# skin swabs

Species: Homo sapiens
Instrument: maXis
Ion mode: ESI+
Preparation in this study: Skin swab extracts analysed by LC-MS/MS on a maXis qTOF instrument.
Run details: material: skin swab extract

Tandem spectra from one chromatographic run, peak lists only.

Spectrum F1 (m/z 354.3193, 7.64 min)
dominant:
331.305,354.322
intermediate:
89.041,97.106,101.041,131.087,136.080,139.149,229.128,300.027,313.300,332.299,338.913
minor:
113.074

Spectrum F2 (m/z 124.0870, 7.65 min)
dominant:
124.087
minor:
90.948

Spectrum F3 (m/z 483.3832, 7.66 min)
dominant:
483.377
intermediate:
481.361
minor:
242.261,269.855,295.068,309.155,323.238,415.288,422.179,441.339,443.025,480.345,481.131,481.824

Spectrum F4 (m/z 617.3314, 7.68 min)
dominant:
617.330
minor:
110.085,133.087,141.130,325.106,451.373,497.374,537.438,576.300,584.388,584.879,585.384,614.423,615.401

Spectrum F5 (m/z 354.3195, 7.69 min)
dominant:
354.318
intermediate:
119.083,228.116,314.303,331.302,332.306
minor:
97.045,103.056,111.116,117.069,135.097,145.103,198.133,266.225

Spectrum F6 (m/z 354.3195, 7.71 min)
dominant:
331.302,354.318
intermediate:
101.041,127.097,295.283,313.303
minor:
107.083,131.084,251.270,254.868,265.247,293.270,296.289,311.348

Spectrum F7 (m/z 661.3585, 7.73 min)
dominant:
661.356
minor:
147.103,215.127,257.219,265.114,371.267,383.317,493.337,541.404,542.422,581.411,581.451,621.409,659.470

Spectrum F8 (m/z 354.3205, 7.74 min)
dominant:
331.303,354.318
intermediate:
99.062,332.311
minor:
75.024,111.061,113.074,154.104,303.273,313.296,314.257,314.289,315.294,333.302

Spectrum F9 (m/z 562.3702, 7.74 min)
dominant:
559.417,562.365
intermediate:
125.128,130.995,254.151,259.243,284.342,324.221,325.931,444.325,513.126,533.374,560.143,560.435

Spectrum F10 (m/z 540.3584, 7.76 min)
dominant:
107.968,510.767,538.359,540.353
intermediate:
89.054,183.161,191.152,229.216,337.120,357.210,409.961,457.402,485.106,525.276

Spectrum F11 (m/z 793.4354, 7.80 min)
dominant:
793.435
intermediate:
673.482
minor:
170.196,177.109,200.012,259.191,333.281,501.292,674.474,675.507,691.485,713.532,715.551,791.548

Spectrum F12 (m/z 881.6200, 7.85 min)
dominant:
879.604
intermediate:
281.244,423.728,439.335,439.346,442.926,614.379,741.494,749.550,779.476,790.431,793.558,802.575,864.240

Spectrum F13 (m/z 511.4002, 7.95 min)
dominant:
261.225,319.260
intermediate:
127.149,128.153,161.116,178.117,193.119,262.228,320.264
minor:
99.067,151.078,175.107,177.128,435.360

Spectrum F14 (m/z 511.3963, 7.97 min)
dominant:
261.221
intermediate:
117.091,127.155,177.126,262.221,301.254,319.272,386.256,511.401
minor:
191.140,229.216,242.189,303.268,387.239

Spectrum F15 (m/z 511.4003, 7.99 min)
dominant:
261.219,319.262,511.400
intermediate:
103.079,134.085,136.083,193.117,237.995,262.223,277.197,294.058,508.547,509.345,509.432

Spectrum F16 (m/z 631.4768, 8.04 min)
dominant:
631.478
minor:
89.060,109.105,121.101,185.193,240.927,241.145,261.215,291.243,352.352,393.295,401.243,404.293,628.905

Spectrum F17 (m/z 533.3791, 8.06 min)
dominant:
531.353,533.383
intermediate:
133.084,177.112,530.411
minor:
101.057,185.191,221.140,251.041,289.161,313.191,455.313,459.268,497.315

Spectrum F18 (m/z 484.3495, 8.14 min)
dominant:
81.029,115.111,117.092,348.287
intermediate:
76.079,99.080,173.153,175.132,189.162,243.174,269.189,361.223,421.368,429.290

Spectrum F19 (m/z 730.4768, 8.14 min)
dominant:
730.478
minor:
89.062,133.094,161.122,177.111,368.284,394.231,436.222,642.978,649.450,715.829,727.988,728.492,728.569

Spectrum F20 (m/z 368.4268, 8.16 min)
dominant:
368.427
minor:
181.084,191.027,228.115,294.296,323.025

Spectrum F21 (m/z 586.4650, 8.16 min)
dominant:
261.221,319.262,569.434,586.468
intermediate:
175.145,193.142,233.174,251.182,538.292,546.047,570.448,583.388,583.890,584.639

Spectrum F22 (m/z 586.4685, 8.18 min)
dominant:
118.091,261.217,262.226,319.274,320.259,381.317,387.258,444.299,569.458,570.447,584.492,584.752,586.467
intermediate:
311.678

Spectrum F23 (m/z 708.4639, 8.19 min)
dominant:
708.471
intermediate:
101.095,149.121,221.122,223.947,275.133,447.280,455.345,474.050,675.490,705.981,706.142,706.459,706.633

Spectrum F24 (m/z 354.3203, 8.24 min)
dominant:
331.306,354.316
intermediate:
313.294,332.305
minor:
77.004,85.104,99.062,101.041,113.075,117.074,135.086,295.280,314.288,349.306

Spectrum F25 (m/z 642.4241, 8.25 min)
dominant:
639.942,640.448,642.421
intermediate:
117.093,254.960,356.087,414.312,460.294,614.896,623.046,625.038,631.423,639.426,640.092

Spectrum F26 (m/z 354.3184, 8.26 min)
dominant:
331.303,354.320
intermediate:
313.297,332.303
minor:
75.027,77.003,97.098,101.042,113.077,131.085,219.199,254.878,295.283,336.312

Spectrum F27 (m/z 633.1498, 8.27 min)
dominant:
633.156
intermediate:
115.078,143.013,145.090,175.135,223.061,267.019,269.005,357.072,371.101,373.103,374.091,501.184,631.474

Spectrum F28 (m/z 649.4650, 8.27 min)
dominant:
649.464
minor:
127.074,227.240,303.264,344.256,350.023,387.230,424.316,565.815,598.394,646.494,646.794,647.450,647.484

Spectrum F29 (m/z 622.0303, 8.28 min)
dominant:
622.023
intermediate:
227.921,619.438,619.919,620.403
minor:
104.108,208.759,219.170,229.125,311.949,331.953,413.979,423.291,619.737

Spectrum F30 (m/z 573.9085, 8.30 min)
dominant:
439.253,565.395,565.898,573.905
intermediate:
177.111,192.952,203.158,205.166,254.141,375.464,541.330,566.900,571.418,572.356

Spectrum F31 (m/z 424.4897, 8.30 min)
dominant:
424.486
intermediate:
165.130
minor:
149.051,190.900,193.191,200.994,211.153,249.196,299.269,303.147,324.163,384.011,422.917

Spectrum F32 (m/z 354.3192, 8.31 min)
dominant:
331.302,354.317
intermediate:
313.290,332.305
minor:
77.002,97.048,113.078,117.072,131.088,147.088,314.300,331.367,336.303,352.351

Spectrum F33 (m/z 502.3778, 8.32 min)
dominant:
115.112,117.093,175.133
intermediate:
99.079,101.074,101.096,103.073,115.074,117.132,173.152,176.131,233.173,234.181,291.219

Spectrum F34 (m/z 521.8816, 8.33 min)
dominant:
115.110,133.084,173.154,177.110,178.117,214.152,221.140,233.184,298.173,301.221,369.269,377.221,378.217,513.374

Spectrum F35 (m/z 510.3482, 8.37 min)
dominant:
115.110,117.093,173.158,311.219,510.347
intermediate:
185.137,210.106,228.119,231.198,233.174,336.752,429.286,485.346,499.338

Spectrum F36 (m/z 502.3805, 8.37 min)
dominant:
117.092,175.132
intermediate:
99.081,101.099,115.073,115.115,118.094,173.150,176.139,183.116,210.115,233.170,291.217,301.119

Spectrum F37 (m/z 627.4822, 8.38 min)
dominant:
261.221,319.266
intermediate:
175.137,233.175,251.182,262.224,320.263,377.307,627.486
minor:
127.149,163.113,193.122,309.212,371.101

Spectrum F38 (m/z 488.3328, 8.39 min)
dominant:
488.331
intermediate:
168.106,185.176,219.156,227.226
minor:
228.124,265.158,285.290,444.944,481.270,485.110,486.506

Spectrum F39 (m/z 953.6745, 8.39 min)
dominant:
953.674
minor:
87.044,301.092,479.290,565.328,587.326,637.396,677.023,733.457,785.610,951.609,951.667,951.705,951.888

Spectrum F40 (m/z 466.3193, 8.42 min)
dominant:
121.086,248.964,333.195,339.254,450.384,466.322
intermediate:
194.980,283.050,420.093,447.300,447.391

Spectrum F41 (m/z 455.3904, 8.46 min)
dominant:
133.101,158.123,191.180,228.118,331.255,413.259
intermediate:
157.126,175.147,177.132,178.075,192.182,219.182,251.208,414.277

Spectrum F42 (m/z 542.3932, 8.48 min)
dominant:
115.111,117.091,173.154
intermediate:
81.032,175.139,203.165,214.156,231.194,233.181,243.176,289.237,347.270,429.293,487.316

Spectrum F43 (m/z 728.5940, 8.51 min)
dominant:
133.084,195.086,197.225,231.157,255.161,313.214,363.237,495.258,523.905,528.143,617.428,725.831,726.638,728.599

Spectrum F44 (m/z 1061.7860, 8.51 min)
dominant:
173.153,231.196
intermediate:
115.114,174.158,175.132,233.172,289.239,347.279,463.357,521.414,1061.795
minor:
191.165,249.208,498.273

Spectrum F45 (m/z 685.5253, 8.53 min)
dominant:
261.221
intermediate:
193.120,262.225,319.261,377.306,685.523
minor:
117.091,127.152,177.130,233.176,309.205,320.260,493.398,683.547

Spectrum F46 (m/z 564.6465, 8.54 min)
dominant:
282.278,310.309,564.644
intermediate:
281.291,283.279,299.304,309.326,311.319,327.333
minor:
117.082,193.122,228.122,300.310,561.380

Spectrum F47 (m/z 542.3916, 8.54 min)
dominant:
115.112,117.091,173.154,231.197
intermediate:
174.154,175.130,214.156,233.177,243.179,272.700,311.223,347.280,369.261,445.306

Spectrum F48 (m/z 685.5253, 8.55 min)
dominant:
261.221,319.264
intermediate:
117.090,193.123,262.222,309.204,320.263,685.524
minor:
115.073,127.147,251.167,291.214,303.273,378.312

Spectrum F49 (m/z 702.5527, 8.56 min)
dominant:
261.221,702.551
intermediate:
117.090,228.123,262.223,319.264,659.435,685.525,699.482,700.485
minor:
235.053,301.242,621.399,664.472

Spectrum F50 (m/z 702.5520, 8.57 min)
dominant:
261.220,702.553
intermediate:
115.077,127.075,258.156,262.218,337.198,356.078,378.300,538.350,659.444,686.527,699.472,699.598

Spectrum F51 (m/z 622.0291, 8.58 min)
dominant:
622.031
intermediate:
213.104,213.245,228.118,235.172,327.226,377.211,391.946,395.966,458.018,469.344,540.006,560.131,580.002

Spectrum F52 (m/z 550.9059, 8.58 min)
dominant:
115.112,115.967,117.090,131.068,133.085,151.096,175.127,176.136,214.159,339.042,471.385,534.497,535.464,547.344

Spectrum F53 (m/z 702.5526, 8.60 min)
dominant:
261.222,702.545
intermediate:
115.118,175.136,184.078,189.124,228.120,231.204,257.249,447.256,621.383,668.183,679.514,700.443

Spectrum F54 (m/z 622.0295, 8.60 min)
dominant:
622.031
intermediate:
228.127,290.939
minor:
82.033,117.090,167.938,175.128,233.153,284.810,289.946,374.000,455.985,540.009,606.433

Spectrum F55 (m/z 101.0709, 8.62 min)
dominant:
101.070
intermediate:
100.075,100.112

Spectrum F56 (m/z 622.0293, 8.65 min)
dominant:
622.029
intermediate:
245.938,291.224
minor:
99.081,125.079,223.928,243.111,257.229,317.212,345.146,351.968,366.142,451.333,619.453

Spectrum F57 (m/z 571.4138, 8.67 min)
dominant:
115.112,117.090,173.155,231.198
intermediate:
81.033,185.133,214.154,233.173,272.700,331.206,347.278,387.293,429.282,487.322

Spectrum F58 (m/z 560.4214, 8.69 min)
dominant:
115.112,117.090,173.154,175.133
intermediate:
101.095,174.157,233.173,234.175,291.217,309.238
minor:
176.138,231.195,349.261,367.264

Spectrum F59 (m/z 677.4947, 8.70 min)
dominant:
677.493
minor:
133.088,186.071,200.103,215.086,225.081,228.120,233.182,256.117,257.139,481.283,638.329,669.427,675.455

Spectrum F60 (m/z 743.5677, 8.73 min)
dominant:
261.222,319.263
intermediate:
193.124,262.225,302.252,309.211,320.263,377.305,743.563
minor:
117.092,175.135,177.131,349.258,493.390
